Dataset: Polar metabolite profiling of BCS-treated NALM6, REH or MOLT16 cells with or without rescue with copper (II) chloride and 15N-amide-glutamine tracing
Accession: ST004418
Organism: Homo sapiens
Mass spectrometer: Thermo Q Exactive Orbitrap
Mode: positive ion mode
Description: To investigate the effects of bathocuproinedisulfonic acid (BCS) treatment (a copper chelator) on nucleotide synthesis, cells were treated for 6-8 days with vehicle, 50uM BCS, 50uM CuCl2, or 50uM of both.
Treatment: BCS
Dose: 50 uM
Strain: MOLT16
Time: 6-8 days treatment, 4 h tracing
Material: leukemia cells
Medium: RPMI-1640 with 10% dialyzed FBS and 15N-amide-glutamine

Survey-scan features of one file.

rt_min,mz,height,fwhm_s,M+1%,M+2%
0.74,378.168,5.5e4,14,-,-
0.77,161.165,7.5e4,35,-,-
0.77,279.092,7.2e4,36,-,-
0.77,522.252,5.4e4,15,-,-
0.79,431.383,7.0e4,23,-,-
0.79,163.050,5.9e4,15,-,-
0.82,238.199,9.5e4,59,-,-
0.82,315.173,7.1e4,20,-,-
0.82,72.081,5.8e4,11,-,-
0.84,86.072,1.0e5,47,-,-
0.84,244.932,8.5e4,47,-,-
0.87,113.964,7.5e4,29,-,-
0.89,124.082,4.4e5,41,-,-
0.92,237.196,5.0e5,84,-,-
0.92,435.218,7.9e4,23,-,-
0.92,161.096,6.9e4,11,-,-
0.92,230.139,6.6e4,17,-,-
0.92,234.149,6.5e4,14,-,-
0.92,447.346,6.5e4,27,-,-
0.92,282.131,6.1e4,11,-,-
0.92,201.124,5.6e4,9,-,-
0.94,294.115,7.8e4,68,-,-
0.97,438.220,7.6e4,23,-,-
0.99,196.083,1.3e5,8,-,-
0.99,261.145,1.2e5,23,-,-
0.99,225.135,1.1e5,50,-,-
0.99,198.124,9.1e4,27,-,-
0.99,186.124,9.1e4,44,-,-
0.99,212.103,9.1e4,53,-,-
0.99,98.060,8.6e4,36,-,-
0.99,227.103,8.6e4,14,-,-
0.99,161.092,8.5e4,12,-,-
0.99,286.140,8.2e4,23,-,-
0.99,230.175,7.8e4,26,-,-
0.99,237.134,7.8e4,6,-,-
0.99,290.268,7.7e4,68,-,-
0.99,138.078,7.5e4,15,-,-
0.99,246.098,7.4e4,9,-,-
0.99,206.067,7.3e4,26,-,-
0.99,166.072,6.0e4,12,-,-
